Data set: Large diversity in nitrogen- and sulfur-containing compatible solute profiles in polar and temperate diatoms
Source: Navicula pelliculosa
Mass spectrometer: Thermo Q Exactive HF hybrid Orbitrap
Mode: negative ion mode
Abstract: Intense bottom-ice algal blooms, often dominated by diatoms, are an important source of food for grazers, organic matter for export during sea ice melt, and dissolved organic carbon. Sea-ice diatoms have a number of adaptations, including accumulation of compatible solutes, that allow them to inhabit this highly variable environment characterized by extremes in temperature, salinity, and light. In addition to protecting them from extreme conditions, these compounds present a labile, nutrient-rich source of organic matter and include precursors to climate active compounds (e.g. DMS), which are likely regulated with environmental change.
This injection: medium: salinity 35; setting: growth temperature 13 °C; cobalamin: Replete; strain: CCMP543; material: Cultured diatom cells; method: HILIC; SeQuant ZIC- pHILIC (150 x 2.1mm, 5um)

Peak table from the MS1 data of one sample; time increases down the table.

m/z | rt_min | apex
174.974 | 21.25 | 1.0e5
245.914 | 21.25 | 1.0e5
96.056 | 21.26 | 2.2e5
178.062 | 21.26 | 1.7e5
165.019 | 21.26 | 1.6e5
174.067 | 21.26 | 1.4e5
135.030 | 21.26 | 1.3e5
210.078 | 21.26 | 1.3e5
171.011 | 21.26 | 1.2e5
146.024 | 21.26 | 9.8e4
133.051 | 21.28 | 5.7e5
61.017 | 21.29 | 3.6e5
228.089 | 21.29 | 1.6e5
265.910 | 21.29 | 1.2e5
61.998 | 21.31 | 2.2e5
135.944 | 21.31 | 1.0e5
133.984 | 21.33 | 2.0e5
137.046 | 21.33 | 1.5e5
140.965 | 21.34 | 3.9e5
172.976 | 21.34 | 3.8e5
61.027 | 21.34 | 3.4e5
180.958 | 21.34 | 3.1e5
133.059 | 21.34 | 1.3e5
184.062 | 21.36 | 1.7e5
272.924 | 21.36 | 1.5e5
191.093 | 21.36 | 1.3e5
169.051 | 21.36 | 1.1e5
227.424 | 21.39 | 2.1e5
101.060 | 21.39 | 1.6e5
118.941 | 21.39 | 1.0e5
60.983 | 21.40 | 6.9e5
61.004 | 21.42 | 3.3e5
283.264 | 21.42 | 1.4e5
107.037 | 21.42 | 1.4e5
176.932 | 21.42 | 1.1e5
60.979 | 21.44 | 2.0e5
61.115 | 21.45 | 5.3e5
60.869 | 21.45 | 5.1e5
61.017 | 21.45 | 2.9e5
94.992 | 21.47 | 1.5e5
228.070 | 21.47 | 1.2e5
190.073 | 21.50 | 2.6e5
173.083 | 21.50 | 2.4e5
144.056 | 21.50 | 2.4e5
227.426 | 21.50 | 2.3e5
216.089 | 21.50 | 1.8e5
134.071 | 21.50 | 1.8e5
174.078 | 21.50 | 1.0e5
107.043 | 21.51 | 4.4e5
147.067 | 21.51 | 3.6e5
189.078 | 21.51 | 3.5e5
154.061 | 21.53 | 7.0e5
160.051 | 21.53 | 7.0e5
159.030 | 21.53 | 6.7e5
178.062 | 21.53 | 6.6e5
193.073 | 21.53 | 6.5e5
138.066 | 21.53 | 6.0e5
173.046 | 21.53 | 5.5e5
205.073 | 21.53 | 5.4e5
162.067 | 21.53 | 4.9e5
177.078 | 21.53 | 4.9e5
187.062 | 21.53 | 4.3e5
158.035 | 21.53 | 4.1e5
203.057 | 21.53 | 3.8e5
135.055 | 21.53 | 3.5e5
188.057 | 21.53 | 3.4e5
96.056 | 21.53 | 3.0e5
176.057 | 21.53 | 2.8e5
135.067 | 21.53 | 2.7e5
143.035 | 21.53 | 2.6e5
158.046 | 21.53 | 2.5e5
165.078 | 21.53 | 2.5e5
217.073 | 21.53 | 2.2e5
201.078 | 21.53 | 2.1e5
235.084 | 21.53 | 2.0e5
220.084 | 21.53 | 2.0e5
174.067 | 21.53 | 2.0e5
92.032 | 21.53 | 1.9e5
191.093 | 21.53 | 1.6e5
